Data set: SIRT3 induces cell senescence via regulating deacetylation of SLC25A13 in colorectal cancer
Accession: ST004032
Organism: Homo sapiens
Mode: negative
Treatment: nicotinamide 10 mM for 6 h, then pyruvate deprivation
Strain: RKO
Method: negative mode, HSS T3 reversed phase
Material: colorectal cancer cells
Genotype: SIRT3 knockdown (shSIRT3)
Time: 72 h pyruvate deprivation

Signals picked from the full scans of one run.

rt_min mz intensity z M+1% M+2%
8.33 377.0645 3.3e5 - - -
8.33 476.1687 2.9e5 - - -
8.33 219.0861 2.4e5 - - -
8.33 172.0599 2.3e5 - - -
8.33 392.1190 2.3e5 - - -
8.33 381.2129 2.2e5 - - -
8.33 309.1115 2.2e5 - - -
8.33 97.0025 2.0e5 - - -
8.35 305.0801 4.3e5 - - -
8.35 139.0494 3.1e5 - - -
8.35 173.0550 2.1e5 - - -
8.35 167.0444 1.9e5 - - -
8.35 337.1394 1.9e5 - - -
8.36 612.2731 2.0e6 2 59 -
8.36 170.0442 1.0e6 - - -
8.36 333.0902 9.6e5 - - -
8.36 402.0961 9.1e5 - - -
8.36 318.1446 6.8e5 - - -
8.36 414.0962 6.0e5 - - -
8.36 287.1060 5.1e5 - - -
8.36 307.1288 4.5e5 - - -
8.36 99.0433 3.3e5 - - -
8.36 245.0590 3.2e5 - - -
8.36 275.0697 3.2e5 - - -
8.36 263.1390 2.7e5 - - -
8.38 457.1133 1.6e6 1 16 -
8.38 273.0330 9.1e5 - - -
8.38 162.8373 6.7e5 - - -
8.38 318.1083 6.5e5 - - -
8.38 344.1813 5.4e5 - - -
8.38 228.0500 4.1e5 - - -
8.38 232.0273 3.3e5 - - -
8.38 126.0542 2.6e5 - - -
8.40 342.1657 8.1e5 - - -
8.40 369.0511 5.7e5 - - -
8.40 689.3101 2.9e5 2 62 -
8.40 141.0174 2.5e5 - - -
8.40 307.0926 2.4e5 - - -
8.40 775.2255 2.3e5 - - -
8.40 406.1622 2.3e5 - - -
8.40 101.0589 2.3e5 - - -
8.40 159.0394 2.2e5 - - -
8.41 84.0072 1.9e6 - - -
8.41 98.0229 1.3e6 - - -
8.41 136.0498 1.1e6 - - -
8.41 113.0338 8.9e5 - - -
8.41 95.0232 8.6e5 - - -
8.41 160.8402 7.5e5 - - -
8.41 86.0229 7.0e5 - - -
8.41 164.0448 6.4e5 - - -
8.41 243.1702 5.6e5 - - -
8.41 140.0447 5.6e5 - - -
8.41 123.0181 5.4e5 - - -
8.41 152.0447 5.4e5 - - -
8.41 155.0444 5.2e5 - - -
8.41 319.0957 3.8e5 - - -
8.41 138.0290 3.8e5 - - -
8.41 462.1536 3.6e5 - - -
8.41 110.0229 3.3e5 - - -
8.41 139.0131 3.0e5 - - -
8.41 143.0695 2.9e5 - - -
8.41 168.0397 2.3e5 - - -
8.41 154.0603 2.1e5 - - -
8.41 171.0394 1.8e5 - - -
8.41 419.1583 1.7e5 - - -
8.43 276.0866 6.6e5 - - -
8.43 137.0338 5.9e5 - - -
8.43 121.0388 4.3e5 - - -
8.43 140.0335 3.4e5 - - -
8.43 119.0232 3.3e5 - - -
8.43 273.0540 3.0e5 - - -
8.43 501.1644 2.6e5 - - -
8.43 376.0382 2.5e5 - - -
8.43 135.0181 2.2e5 - - -
8.43 199.0709 1.9e5 - - -
8.43 372.2126 1.9e5 - - -
8.43 533.1361 1.8e5 - - -
8.45 313.0982 1.9e6 - - -
8.45 368.0195 1.2e6 1 11 -
8.45 222.0758 9.9e5 - - -
8.45 303.0644 9.0e5 - - -
8.45 361.0828 8.9e5 - - -
8.45 315.0952 6.3e5 - - -
8.45 192.0320 4.9e5 - - -
8.45 323.1269 4.0e5 - - -
8.45 391.1140 3.7e5 - - -
8.45 380.0738 3.2e5 - - -
8.45 363.0795 2.9e5 - - -
8.45 97.0388 2.3e5 - - -
8.45 273.1447 2.1e5 - - -
8.45 162.0291 1.7e5 - - -
8.46 438.1246 1.9e6 1 16 -
8.46 271.1653 1.0e6 - - -
8.46 411.1060 8.5e5 - - -
8.46 414.1171 6.6e5 - - -
8.46 404.1481 4.8e5 - - -
8.46 261.0904 3.9e5 - - -
8.46 305.1165 3.5e5 - - -
8.46 837.0581 2.6e5 - - -
8.48 306.0372 1.1e6 - - -
8.48 519.1206 4.0e5 - - -
8.48 215.0083 3.6e5 - - -
8.48 309.1114 3.0e5 - - -
8.50 437.0850 8.8e5 1 20 -
8.50 384.1414 5.1e5 - - -
8.50 252.0866 5.0e5 - - -
8.50 116.0698 4.7e5 - - -
8.50 576.2323 3.8e5 - - -
8.50 224.0550 3.5e5 - - -
8.50 205.9343 2.7e5 - - -
8.51 214.0707 1.1e6 - - -
8.51 447.1902 9.4e5 - - -
8.51 432.1064 5.1e5 - - -
8.51 402.1321 3.9e5 - - -
8.51 316.1500 3.7e5 - - -
8.51 374.1375 2.9e5 - - -
8.51 453.0801 2.5e5 - - -
8.51 326.1708 1.8e5 - - -
8.53 142.0491 1.5e6 1 7 -
8.53 258.0406 9.2e5 - - -
8.53 253.0488 8.5e5 - - -
8.53 426.1883 8.3e5 1 24 -
8.53 148.0419 6.6e5 - - -
8.53 335.9835 6.0e5 - - -
8.53 287.1237 5.6e5 - - -
8.53 477.1641 3.8e5 - - -
8.53 334.9756 3.6e5 - - -
8.53 275.0310 3.4e5 - - -
8.53 559.2232 3.2e5 - - -
8.53 339.1006 2.7e5 - - -
8.55 206.0478 1.5e6 - - -
8.55 250.1072 9.7e5 1 15 -
8.55 838.4283 5.6e5 - - -
8.55 277.1545 5.5e5 - - -
8.55 479.1949 4.2e5 - - -
8.55 400.0455 3.9e5 - - -
8.55 353.0469 2.3e5 - - -
8.56 295.9104 2.0e6 - - -
8.56 416.1482 5.4e5 - - -
8.56 311.0874 3.5e5 - - -
8.56 188.0735 2.3e5 - - -
8.56 312.9007 1.9e5 - - -
8.56 365.1338 1.8e5 - - -
8.56 231.0861 1.8e5 - - -
8.58 202.1083 2.1e6 1 10 -
8.58 220.0635 7.4e5 - - -
8.58 374.1013 6.7e5 - - -
8.58 275.8529 4.9e5 - - -
8.58 285.8818 4.9e5 - - -
8.58 330.1658 3.5e5 - - -
8.58 196.9932 2.3e5 - - -
8.58 164.8344 2.1e5 - - -
8.60 233.1017 4.1e5 - - -
8.60 358.1971 3.1e5 - - -
8.60 170.0805 2.3e5 - - -
8.60 201.0755 2.3e5 - - -
8.61 176.0370 1.0e6 - - -
8.61 188.0912 1.0e6 - - -
8.61 300.9023 4.5e5 - - -
8.61 302.8992 3.3e5 - - -
8.61 428.1114 3.2e5 - - -
8.61 304.1324 2.8e5 - - -
8.63 289.1005 2.0e6 1 18 -
8.63 333.0902 1.1e6 - - -
8.63 174.9544 7.0e5 - - -
8.63 225.8959 6.3e5 - - -
8.63 449.2025 3.2e5 - - -
8.63 217.8641 3.2e5 - - -
8.63 537.1817 2.7e5 - - -
8.63 352.8526 2.5e5 - - -
8.63 227.8930 2.3e5 - - -
8.63 236.9286 2.1e5 - - -
8.63 245.0590 2.1e5 - - -
8.63 274.8577 2.0e5 - - -
8.63 408.1400 1.8e5 - - -
8.65 436.1709 3.7e5 - - -
8.65 290.0329 3.5e5 - - -
8.65 321.0900 3.4e5 - - -
8.65 303.0643 3.0e5 - - -
8.65 464.1691 1.9e5 - - -
8.65 243.0319 1.8e5 - - -
8.65 193.0716 1.8e5 - - -
8.67 159.0645 2.1e6 - - -
8.67 244.0636 1.4e6 - - -
8.67 184.0599 7.4e5 - - -
8.67 464.2056 2.1e5 - - -
8.67 289.1180 2.0e5 - - -
8.68 274.1108 2.2e6 1 15 -
8.68 515.1797 7.1e5 1 24 -
8.68 759.1766 6.8e5 1 36 -
8.68 462.1900 5.3e5 1 23 -
8.68 545.1903 2.8e5 - - -
8.68 273.0904 2.5e5 - - -
8.68 123.9445 2.0e5 - - -
8.70 500.1691 5.1e5 - - -
8.70 224.0551 4.0e5 - - -
8.70 916.4237 1.9e5 - - -
8.72 203.0911 1.8e5 - - -
8.73 241.1181 9.1e5 - - -
8.73 189.0389 3.7e5 - - -
